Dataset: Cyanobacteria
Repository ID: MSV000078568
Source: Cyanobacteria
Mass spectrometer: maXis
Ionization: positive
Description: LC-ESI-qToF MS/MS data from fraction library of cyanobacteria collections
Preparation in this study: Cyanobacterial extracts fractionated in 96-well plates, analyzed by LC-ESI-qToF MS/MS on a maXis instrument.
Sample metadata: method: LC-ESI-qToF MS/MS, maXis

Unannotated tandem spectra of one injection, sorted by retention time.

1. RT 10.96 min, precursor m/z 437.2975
# Ion m/z;relative abundance
174.8037;364
184.8869;999
211.9905;302
245.1131;395
252.8793;364
299.0657;294
300.9716;310
306.8862;441
315.1565;372
320.8513;526
321.8638;496
348.2115;318
371.1531;302
390.8628;379

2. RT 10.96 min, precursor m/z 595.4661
# Ion m/z;relative abundance
155.0342;196
220.9248;231
226.9496;296
252.8823;296
268.2974;188
269.2533;211
271.1486;184
362.9306;334
525.2849;307
526.3643;215
559.3278;192
593.0065;231
593.4269;196
593.5126;999

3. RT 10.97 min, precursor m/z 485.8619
# Ion m/z;relative abundance
201.1129;386
211.1367;379
226.9493;558
254.2846;365
372.9185;344
442.3020;999
448.7670;379
450.7884;317
452.7720;393
482.5312;455
483.3786;682
483.5304;634
484.2167;593
484.3481;358

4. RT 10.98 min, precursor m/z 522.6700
# Ion m/z;relative abundance
184.8883;339
252.8752;576
270.3159;395
320.8589;418
321.8661;446
388.8525;999
389.8651;412
441.2952;502
442.2964;423
456.8381;316
480.5048;756
480.5555;310
520.3314;310
520.5782;796

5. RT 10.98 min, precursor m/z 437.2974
# Ion m/z;relative abundance
48.9446;944
135.0021;722
184.8886;722
185.8826;740
214.2473;758
228.9589;999
252.8756;740
270.3030;684
303.1476;703
321.8590;777
364.3541;684
372.1666;925
402.2636;907
435.2850;981

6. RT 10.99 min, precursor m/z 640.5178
# Ion m/z;relative abundance
162.9448;286
197.9737;247
214.0879;257
226.9517;366
283.2602;462
362.9275;238
553.2889;238
569.3066;404
569.4215;214
575.7733;233
636.9578;228
637.5343;999
638.3396;238
638.5463;557

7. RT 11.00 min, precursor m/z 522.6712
# Ion m/z;relative abundance
182.8933;742
184.8887;702
216.9192;765
270.3151;999
320.8660;562
388.8516;632
441.2918;640
442.2989;820
455.3099;671
480.5243;609
484.8090;507
485.2881;734
520.3157;671
520.5827;875

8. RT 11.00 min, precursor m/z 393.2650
# Ion m/z;relative abundance
120.9869;412
149.0262;333
158.9632;999
163.0997;452
185.0714;301
226.9540;642
313.1617;317
325.0582;293
346.7767;309
354.9991;278
391.2037;515
391.2571;309

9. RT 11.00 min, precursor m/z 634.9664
# Ion m/z;relative abundance
158.9639;492
184.9036;131
197.0787;117
211.0914;125
221.1176;117
226.9522;999
294.9391;144
362.9232;307
430.9131;426
498.8965;115
499.8969;138
553.3122;121
570.3049;129
633.4503;339

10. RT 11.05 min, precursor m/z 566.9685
# Ion m/z;relative abundance
158.9632;475
216.2368;178
226.9510;999
294.9406;403
295.0172;170
362.9263;458
364.9443;140
428.8590;151
430.9146;560
433.9922;154
498.9039;181
563.3669;140
565.3328;140
565.3740;170

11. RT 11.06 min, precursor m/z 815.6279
# Ion m/z;relative abundance
226.9506;999
301.9961;394
357.8103;361
362.9278;428
369.0804;453
380.8202;369
383.2237;453
383.2899;428
430.9195;504
441.2852;604
456.8399;361
581.8406;369
589.8355;369
702.8566;411

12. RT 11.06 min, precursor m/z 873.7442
# Ion m/z;relative abundance
158.9661;186
226.9513;731
265.9601;220
400.9292;129
430.9161;315
438.5118;140
441.3004;999
442.3003;342
449.4429;129
455.3136;740
456.3178;325
566.8753;154
809.8474;118
871.6977;133

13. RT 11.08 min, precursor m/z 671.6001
# Ion m/z;relative abundance
158.9614;491
226.9541;445
283.2833;285
303.8625;291
336.9620;280
352.1266;291
362.9208;320
401.9395;462
430.9149;314
455.3267;337
469.9254;440
487.2978;285
668.5870;999
669.4720;519

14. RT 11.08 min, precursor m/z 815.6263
# Ion m/z;relative abundance
158.9629;439
226.9524;999
265.9702;532
337.1593;439
362.9256;598
388.8571;570
393.3076;420
405.8245;420
437.2354;420
456.8438;411
540.8873;663
626.4919;448
770.8590;458
814.0140;523

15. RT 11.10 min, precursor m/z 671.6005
# Ion m/z;relative abundance
130.9938;378
158.9605;727
226.9512;749
257.0991;416
265.9686;999
294.9276;416
363.9418;447
367.8775;371
401.9339;386
402.9322;568
469.9298;605
470.8234;371
566.8970;598
669.4166;431

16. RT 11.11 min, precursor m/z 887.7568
# Ion m/z;relative abundance
226.9518;209
343.0349;82
430.9098;160
441.2982;106
455.2325;82
455.3158;999
456.3178;287
457.3186;106
460.2577;84
498.9060;100
566.8881;137
817.4993;98
885.7629;81
885.8577;91

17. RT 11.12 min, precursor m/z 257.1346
# Ion m/z;relative abundance
189.0933;999
200.8861;609
211.1240;812
214.1503;728
233.9096;609
239.1641;829
255.1219;847
255.1552;559
255.1894;609
257.1346;609

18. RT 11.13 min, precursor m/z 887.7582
# Ion m/z;relative abundance
51.9522;85
158.9698;92
226.9550;456
238.9087;83
265.9613;129
277.1455;101
315.1622;131
402.9967;92
455.3138;999
456.3173;304
498.9046;85
501.3633;94
524.8541;158
884.6378;110

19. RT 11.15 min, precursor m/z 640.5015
# Ion m/z;relative abundance
129.9864;189
197.9772;192
226.9526;304
232.9818;253
253.8876;203
260.1356;189
311.3004;236
467.8916;189
569.3088;236
629.4944;192
637.4285;331
637.5357;999
637.6212;189
638.5413;682

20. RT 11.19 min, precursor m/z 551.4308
# Ion m/z;relative abundance
107.0718;326
122.0935;313
127.0384;333
233.0787;386
256.2570;360
265.9639;566
270.3168;346
294.2792;340
298.3484;320
461.9488;320
481.2608;999
520.3262;353
549.3237;466
549.5927;493

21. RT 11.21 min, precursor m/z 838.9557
# Ion m/z;relative abundance
90.9765;107
226.9497;999
227.9584;119
265.9634;146
294.9391;141
362.9254;114
430.9106;303
498.9023;153
566.8862;373
634.8729;208
702.8619;245
770.8495;119
771.4860;209
772.4893;114

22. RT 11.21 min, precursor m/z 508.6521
# Ion m/z;relative abundance
136.0883;532
166.0939;782
184.0977;554
284.3278;760
305.1596;565
306.8977;706
360.0512;500
391.8154;554
437.2393;815
438.2366;500
441.2959;999
442.3016;565
466.9595;554
506.5691;619

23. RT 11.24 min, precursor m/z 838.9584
# Ion m/z;relative abundance
158.9620;180
226.9494;999
265.9617;109
266.9640;119
362.9211;177
430.9110;340
455.3093;104
469.9258;95
498.8915;194
537.9195;114
566.8861;317
567.9014;107
634.8715;222
702.8574;202

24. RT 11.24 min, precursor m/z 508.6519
# Ion m/z;relative abundance
141.0559;764
243.1259;705
269.9878;576
282.1404;588
305.1659;623
306.9377;623
371.1598;623
419.2266;576
425.0852;588
441.2958;999
469.3365;659
505.7964;564
506.3156;564
506.5290;588

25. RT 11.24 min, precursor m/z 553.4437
# Ion m/z;relative abundance
174.0622;74
210.0908;91
210.1168;74
215.0847;74
226.9499;147
270.2756;76
425.2165;74
550.5804;76
550.6299;179
550.6871;86
551.3508;999
551.4996;122
551.6278;147
551.8503;106

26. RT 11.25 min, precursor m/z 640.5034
# Ion m/z;relative abundance
226.9459;118
227.9503;115
243.9705;137
255.2273;185
301.1656;147
304.9782;113
430.9073;330
431.9283;144
432.9157;115
464.8968;113
569.3167;226
637.5334;999
638.3853;156
638.5335;700

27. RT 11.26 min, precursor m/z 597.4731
# Ion m/z;relative abundance
122.0959;81
158.9644;119
226.9499;195
254.1316;75
254.2858;126
331.1804;78
362.9301;160
526.2864;126
560.8190;81
594.5092;141
594.6390;103
595.3769;999
595.5186;100
595.8671;83

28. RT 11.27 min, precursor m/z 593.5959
# Ion m/z;relative abundance
149.1300;457
173.0764;677
183.0996;432
184.8866;669
226.9480;592
252.8753;762
320.8597;542
329.0762;500
455.3121;787
456.8404;830
525.2873;999
591.3488;440
591.4456;626
591.4888;626

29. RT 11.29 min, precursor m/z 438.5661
# Ion m/z;relative abundance
186.8861;588
197.9730;566
214.2498;999
215.2540;466
243.1199;788
273.0603;555
315.1497;500
357.8115;510
360.2245;466
362.2251;510
370.2331;455
397.2335;588
406.2108;622
432.1257;510

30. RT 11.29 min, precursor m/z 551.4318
# Ion m/z;relative abundance
158.9619;410
200.1037;410
280.8953;401
282.2777;446
298.3110;419
342.9510;428
345.6537;410
365.2078;419
368.9936;428
474.4446;401
481.2589;999
503.4547;392
520.3139;401
548.5864;517

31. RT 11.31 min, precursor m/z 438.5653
# Ion m/z;relative abundance
129.9820;638
133.0902;597
188.9860;652
212.2492;555
214.2513;500
218.9309;569
237.1854;597
242.1046;721
242.2816;999
343.0855;625
351.2195;694
397.1920;583
406.9191;527
419.2251;666

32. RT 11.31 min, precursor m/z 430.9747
# Ion m/z;relative abundance
49.9761;55
127.0293;49
184.8885;89
225.8805;52
226.9504;999
227.9580;128
265.9602;50
275.1603;52
374.2632;81
397.7315;60
419.2088;59
428.2640;52
428.3021;55
429.3161;147

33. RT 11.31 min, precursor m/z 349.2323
# Ion m/z;relative abundance
151.1009;379
168.8886;526
227.1983;537
265.1301;368
306.1941;463
318.6617;421
347.1221;505
347.1587;999
347.3106;463

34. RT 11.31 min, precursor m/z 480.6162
# Ion m/z;relative abundance
155.9877;180
162.9375;166
228.2312;221
231.2412;153
255.2798;160
256.2672;184
257.3026;153
344.2216;156
355.2585;194
441.2975;999
442.3040;279
443.2972;173
446.2684;180
457.4815;153

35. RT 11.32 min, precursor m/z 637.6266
# Ion m/z;relative abundance
158.9629;851
186.0828;248
214.1639;185
226.9513;999
265.9733;220
283.2588;462
293.1842;179
362.9235;393
363.9446;267
364.9436;179
401.9331;324
430.9139;544
569.3240;226
635.4576;261

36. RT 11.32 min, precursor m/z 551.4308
# Ion m/z;relative abundance
215.0880;285
226.9537;267
245.1078;250
254.2845;285
256.2710;267
265.1690;383
272.0959;290
459.7826;314
475.3925;261
481.2666;325
488.2465;349
497.2771;999
498.2863;552
548.6186;349

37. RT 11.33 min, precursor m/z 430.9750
# Ion m/z;relative abundance
149.0214;128
158.9630;97
167.0342;76
174.0394;71
184.8871;128
217.8719;79
226.9506;999
227.9523;71
337.2023;71
362.1848;71
415.2697;99
429.1819;79
429.2337;99
429.3216;128

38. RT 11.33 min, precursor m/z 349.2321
# Ion m/z;relative abundance
221.1117;389
283.1319;409
347.1347;999
347.1741;509

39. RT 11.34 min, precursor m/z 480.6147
# Ion m/z;relative abundance
226.9492;201
229.2240;201
230.2433;212
254.2878;182
254.3201;193
275.1631;204
321.1490;216
371.1654;182
405.0901;197
411.2045;242
433.3228;212
441.2923;999
442.3030;314
478.1028;201

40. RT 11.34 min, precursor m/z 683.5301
# Ion m/z;relative abundance
150.1348;716
207.2032;686
226.9394;746
275.1928;805
341.0131;731
346.7842;686
379.9206;999
492.5552;701
515.7687;716
597.3186;701
614.3298;909
679.5656;999
680.4683;686
681.4427;820

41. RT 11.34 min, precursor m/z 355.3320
# Ion m/z;relative abundance
184.9794;872
187.0574;799
227.0480;690
237.1390;763
254.1361;781
283.1721;945
284.2848;799
309.1183;945
311.1964;799
333.1041;636
336.3149;854
353.1682;799
353.2030;835
353.2673;999

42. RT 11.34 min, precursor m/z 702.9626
# Ion m/z;relative abundance
158.9607;416
173.0780;170
226.9512;980
227.9566;159
265.9630;136
294.9412;240
362.9233;342
401.9404;206
430.9118;999
431.9153;178
498.8985;375
566.9011;146
634.8553;132
701.3884;282

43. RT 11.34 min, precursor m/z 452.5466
# Ion m/z;relative abundance
182.9041;521
186.8841;489
199.0952;521
228.2315;478
229.2325;999
283.2658;435
299.0113;413
307.0751;500
317.0861;532
388.8521;478
419.2408;543
449.2782;500
450.2361;435
450.3333;510

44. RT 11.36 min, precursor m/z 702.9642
# Ion m/z;relative abundance
158.9633;232
173.0783;94
226.9513;999
271.0783;104
362.9250;342
430.9104;852
431.9171;132
432.9210;191
498.8975;425
566.8875;171
569.3871;102
636.5197;94
639.4122;96
701.3962;199

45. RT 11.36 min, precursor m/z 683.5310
# Ion m/z;relative abundance
158.9620;300
226.9526;999
235.0961;313
265.9624;293
320.8745;293
326.1743;300
326.8755;340
355.2534;286
362.9152;459
478.9071;286
522.5961;300
613.3562;426
680.5142;286
681.3752;346

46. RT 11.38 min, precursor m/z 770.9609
# Ion m/z;relative abundance
158.9646;249
226.9523;999
242.9282;132
294.9410;267
362.9251;415
363.8942;132
430.9130;444
446.5194;143
498.9049;296
566.8881;234
634.8766;498
635.8592;184
702.8601;322
767.4925;166

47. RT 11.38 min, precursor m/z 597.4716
# Ion m/z;relative abundance
158.9675;104
190.9232;73
226.9501;417
254.2836;124
275.0341;65
307.8075;69
362.9300;102
448.1902;66
551.6420;66
566.8715;69
594.5125;186
595.3062;90
595.3766;999
595.5255;109

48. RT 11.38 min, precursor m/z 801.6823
# Ion m/z;relative abundance
158.9608;595
226.9532;999
265.9635;654
320.8669;303
362.9183;686
392.2492;303
430.9184;643
441.2997;340
469.9188;303
498.9036;791
566.8818;414
738.5081;314
770.8671;388
799.4742;489

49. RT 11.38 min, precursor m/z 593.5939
# Ion m/z;relative abundance
133.0898;451
158.9611;459
226.9527;822
230.1163;419
252.8732;999
268.3024;443
525.2855;910
526.2850;604
527.2874;435
562.3915;475
576.5225;459
591.3696;636
591.4359;515
591.4984;588

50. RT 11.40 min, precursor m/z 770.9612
# Ion m/z;relative abundance
158.9631;141
226.9492;999
228.9581;135
265.9604;184
298.9343;116
304.9783;111
362.9244;308
430.9168;486
498.8992;351
566.8974;180
567.8884;116
634.8694;334
702.8612;116
768.5000;135

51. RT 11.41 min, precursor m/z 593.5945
# Ion m/z;relative abundance
140.0816;309
173.0881;348
185.8863;286
226.9498;331
252.8714;718
346.1642;303
390.8581;303
464.5238;393
525.2867;999
526.2872;337
590.4094;629
591.3203;410
591.3799;342
591.6299;303

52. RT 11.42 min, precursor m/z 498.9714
# Ion m/z;relative abundance
158.9604;225
184.8869;91
226.9500;999
227.9521;108
265.9616;82
289.0984;63
294.9364;75
362.9276;174
452.4847;188
455.3102;141
456.3137;64
495.5704;135
496.5384;79
496.5720;202

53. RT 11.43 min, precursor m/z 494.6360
# Ion m/z;relative abundance
171.0565;153
200.2051;177
226.9498;999
242.2835;150
318.7845;150
362.9229;437
435.2420;180
452.4776;541
455.3134;449
456.3154;199
463.7800;189
471.8042;159
492.2941;171
493.1234;156

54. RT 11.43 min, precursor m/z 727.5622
# Ion m/z;relative abundance
173.0820;223
193.1038;232
226.9502;322
252.8754;356
265.9560;210
309.2503;214
311.2621;214
320.8681;223
524.8154;330
685.4305;506
686.4399;223
724.5247;249
725.5959;999
727.5602;274

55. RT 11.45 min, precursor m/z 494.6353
# Ion m/z;relative abundance
141.1615;135
158.9648;264
226.9498;999
287.1669;140
294.9337;137
362.9207;337
430.9026;140
452.4746;360
453.4814;206
455.1805;147
455.3163;330
456.3238;204
491.3255;151
492.5490;167

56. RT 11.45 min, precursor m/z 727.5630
# Ion m/z;relative abundance
158.9644;269
226.9512;618
252.8716;317
265.9594;285
315.1469;285
420.8836;328
524.8248;322
685.4325;999
686.4440;354
687.4316;322
694.9738;296
725.4019;296
725.4415;333
725.5880;433

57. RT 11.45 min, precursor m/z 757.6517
# Ion m/z;relative abundance
125.0252;291
158.9646;490
245.1226;318
304.9757;417
311.1749;285
311.2483;298
430.9130;397
447.9120;304
480.5591;318
530.8802;338
540.8987;285
613.3655;311
754.7482;324
755.4493;999

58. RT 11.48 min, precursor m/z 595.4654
# Ion m/z;relative abundance
197.9837;99
263.1004;92
303.1388;108
310.8822;94
331.1873;119
362.9183;158
430.8954;112
437.2482;86
460.9307;140
525.2722;169
526.2898;92
593.3273;90
593.5073;999
593.6343;88

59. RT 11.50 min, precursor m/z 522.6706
# Ion m/z;relative abundance
143.1193;323
270.3160;574
271.3159;496
320.8632;323
330.8508;371
388.8471;383
404.6914;329
407.2453;335
419.2750;347
442.2889;544
454.8347;335
455.3038;814
519.3201;604
520.5737;999

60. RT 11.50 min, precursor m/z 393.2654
# Ion m/z;relative abundance
134.9990;442
158.9598;999
226.9472;885
227.9561;531
228.2025;556
229.0660;480
257.1347;455
304.1514;544
329.0760;442
349.2321;506
351.9893;556
391.1945;582

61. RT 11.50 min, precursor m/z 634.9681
# Ion m/z;relative abundance
158.9624;324
226.9498;999
226.9867;102
294.9370;96
362.9237;782
430.9108;387
431.9161;104
433.8722;94
498.8990;109
566.8932;192
569.3125;219
613.7177;115
633.4024;94
633.4488;107

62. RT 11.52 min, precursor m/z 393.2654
# Ion m/z;relative abundance
158.9625;601
166.0093;263
167.9660;331
205.2054;263
226.9559;999
277.2459;278
319.1118;353
325.1903;263
351.2144;271
388.7610;458
391.1860;624

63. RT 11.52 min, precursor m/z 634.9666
# Ion m/z;relative abundance
158.9626;338
197.9816;93
226.9502;999
272.1999;120
283.2566;88
294.9355;126
362.8469;92
362.9234;789
430.9184;500
495.8452;95
498.8983;221
566.8800;99
633.4020;164
633.4562;133

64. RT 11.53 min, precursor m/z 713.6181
# Ion m/z;relative abundance
158.9610;385
197.9732;745
226.9507;524
240.9131;401
242.9217;409
243.9440;418
304.9662;418
352.8945;467
455.3202;377
465.2112;418
512.8615;426
582.8841;393
693.5209;450
711.4278;999

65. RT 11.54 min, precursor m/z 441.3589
# Ion m/z;relative abundance
199.1008;43
204.9808;47
226.9550;43
239.1626;50
252.8719;50
260.2277;46
269.3028;52
349.2862;45
371.1782;64
438.5023;999
439.2405;121
439.2878;51
439.3370;66
439.5043;830

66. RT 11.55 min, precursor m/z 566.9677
# Ion m/z;relative abundance
158.9646;609
201.0428;193
226.9500;992
265.9582;413
294.9359;493
321.1133;210
362.9253;949
363.9317;296
430.9147;999
520.5790;253
522.5526;240
524.5834;213
564.6232;216
565.3626;336

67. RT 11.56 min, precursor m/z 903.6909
# Ion m/z;relative abundance
158.9622;151
226.9498;999
243.9468;140
265.9560;160
294.9266;149
362.9286;167
366.0195;125
430.9115;358
482.5318;158
566.8923;158
634.8693;424
702.8735;239
770.8598;127
838.8618;130

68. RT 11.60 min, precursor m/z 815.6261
# Ion m/z;relative abundance
158.9617;633
177.1158;241
226.9494;999
265.9784;282
270.9700;397
362.9261;586
430.9079;351
453.3392;251
495.2159;241
530.9757;277
540.8755;262
582.6964;282
608.8948;282
651.8872;246

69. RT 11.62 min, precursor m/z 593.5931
# Ion m/z;relative abundance
158.9630;627
159.0015;380
173.0830;429
184.8901;578
226.9464;999
254.2824;396
281.1766;405
284.2896;586
286.9044;396
411.1924;454
456.8358;462
525.2874;677
527.2994;487
591.4006;413

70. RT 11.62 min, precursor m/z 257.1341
# Ion m/z;relative abundance
160.1049;860
174.1155;999
199.1152;837
200.1044;929
225.1451;860
255.1478;627

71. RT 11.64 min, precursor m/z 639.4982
# Ion m/z;relative abundance
122.0937;122
158.9592;109
159.9719;134
227.9461;191
283.2657;124
362.9247;157
460.4320;120
499.9237;139
567.2601;128
569.3145;229
570.3074;147
606.8951;122
624.6110;105
637.5362;999

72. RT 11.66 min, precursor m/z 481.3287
# Ion m/z;relative abundance
158.9641;242
206.8714;217
226.9494;419
228.2432;424
240.2844;237
254.2773;247
261.1244;217
282.3192;242
287.1618;323
441.2927;999
442.2994;247
478.2714;252
478.3776;237
479.2385;358

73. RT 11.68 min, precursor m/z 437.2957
# Ion m/z;relative abundance
130.9908;680
232.9016;753
240.1511;637
252.8736;565
271.3210;637
304.9741;565
321.8649;970
370.0502;565
372.1853;565
394.9652;666
406.3120;565
428.9847;883
434.1988;999
434.3589;796

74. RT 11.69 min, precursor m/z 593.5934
# Ion m/z;relative abundance
184.8916;429
199.0977;478
228.9537;338
247.2113;380
252.8875;598
282.3013;338
322.2371;338
364.1637;436
479.2079;373
525.2873;999
526.2949;401
538.5967;359
590.4170;387
591.5020;493

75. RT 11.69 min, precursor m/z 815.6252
# Ion m/z;relative abundance
226.9504;999
227.9507;319
243.1174;326
362.9333;333
430.9127;638
433.7000;440
438.4911;354
461.2844;347
480.0970;369
514.8602;326
535.2861;333
674.5011;347
813.4849;333
813.7723;333

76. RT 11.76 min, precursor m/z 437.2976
# Ion m/z;relative abundance
129.9860;333
186.8881;418
187.0931;341
242.2801;372
265.9461;387
304.9719;999
315.1426;387
329.1385;410
367.1616;449
371.1632;465
388.8394;410
396.2193;341
423.3197;341
434.3337;426

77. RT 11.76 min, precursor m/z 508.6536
# Ion m/z;relative abundance
155.1457;329
159.1215;284
172.1097;360
226.2595;360
226.9439;430
256.2620;506
417.2416;360
437.2349;322
441.2981;999
444.3098;297
469.3877;284
470.3194;367
471.0964;341
506.3420;424

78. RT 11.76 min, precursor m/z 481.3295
# Ion m/z;relative abundance
129.9860;314
174.9439;324
226.9532;366
243.9431;303
256.3162;230
278.9481;241
282.3200;288
293.1694;251
329.1457;293
441.2961;853
442.2925;999
443.2979;267
462.5026;293
479.2475;298

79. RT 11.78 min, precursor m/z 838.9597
# Ion m/z;relative abundance
158.9668;254
226.9519;999
227.9518;91
294.9380;93
362.9260;338
401.9378;128
430.9112;193
498.8981;195
566.8917;475
634.8743;112
702.8607;175
770.8489;203
771.4732;119
772.4862;137

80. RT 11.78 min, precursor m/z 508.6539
# Ion m/z;relative abundance
177.1099;924
226.9596;772
234.2385;742
242.9269;697
243.1192;727
319.1566;848
358.8501;697
427.1505;666
437.2275;999
438.2372;697
441.2987;878
506.2988;802
506.8073;711
506.9193;772

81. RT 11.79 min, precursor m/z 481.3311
# Ion m/z;relative abundance
209.0370;235
218.1143;179
233.0006;183
235.0615;183
254.2812;203
262.1040;195
270.3143;215
271.2377;231
275.1779;203
352.4110;203
395.1332;211
441.2923;999
446.2900;179
453.0368;179

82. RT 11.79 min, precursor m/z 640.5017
# Ion m/z;relative abundance
122.0918;206
129.9865;152
158.9578;144
226.9523;369
232.9824;141
283.2600;248
301.1706;144
344.9132;141
569.3130;155
572.3116;146
617.8699;144
637.5366;999
637.7675;138
638.5400;484

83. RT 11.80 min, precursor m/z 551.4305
# Ion m/z;relative abundance
108.0778;309
226.9442;357
284.2859;351
287.1448;285
481.2605;999
492.5733;381
503.3230;333
535.4390;297
548.3578;297
548.4687;303
548.5875;493
549.2265;291
549.4098;488
549.4706;452

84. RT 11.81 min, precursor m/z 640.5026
# Ion m/z;relative abundance
122.0968;165
140.1376;100
283.2610;121
371.1701;97
415.3474;89
449.0342;91
504.9254;113
527.8962;121
570.3185;97
580.5771;115
595.4380;104
637.5336;999
638.3093;102
638.5401;507

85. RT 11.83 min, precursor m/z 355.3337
# Ion m/z;relative abundance
161.0217;768
218.0410;711
218.0733;979
220.1085;788
267.0724;999
285.1057;711
313.1845;999
342.2026;711
353.2709;749

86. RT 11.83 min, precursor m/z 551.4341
# Ion m/z;relative abundance
186.0911;519
226.9527;821
241.2645;356
279.2231;364
310.3072;356
352.3552;410
412.0458;403
481.2586;999
484.3113;403
509.5394;542
534.5198;364
543.8019;356
548.5705;573
549.3611;410

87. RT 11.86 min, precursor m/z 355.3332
# Ion m/z;relative abundance
236.2380;644
271.1038;880
286.9908;779
289.1793;711
316.0828;728
351.7248;660
353.1606;796
353.1961;999
353.2593;593
353.3014;593

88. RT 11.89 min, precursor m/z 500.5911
# Ion m/z;relative abundance
158.9631;168
184.8814;53
226.9510;999
227.9537;122
294.9382;99
305.9908;57
320.8615;72
362.9251;271
363.9198;65
411.2719;78
430.2543;53
430.9102;56
458.9446;52
497.5684;66

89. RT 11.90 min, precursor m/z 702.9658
# Ion m/z;relative abundance
90.9821;109
149.8529;94
158.9669;262
226.9509;908
265.9614;89
309.2119;96
362.9290;408
430.9145;999
498.9039;141
566.8905;198
634.8630;114
699.4802;167
699.9941;98
701.3783;135

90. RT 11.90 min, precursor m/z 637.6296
# Ion m/z;relative abundance
158.9642;464
226.9498;999
265.9630;195
294.9470;175
311.3183;136
362.9275;569
364.9319;141
401.9460;136
430.9196;663
431.9196;207
498.9127;139
569.3158;204
634.8785;173
635.5029;139

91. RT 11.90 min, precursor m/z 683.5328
# Ion m/z;relative abundance
111.0462;177
120.9844;132
165.0184;157
226.9491;213
283.2616;124
311.2944;205
312.2951;122
362.9218;152
459.2089;124
613.3509;292
615.1564;132
680.6896;145
681.4141;165
681.5679;999
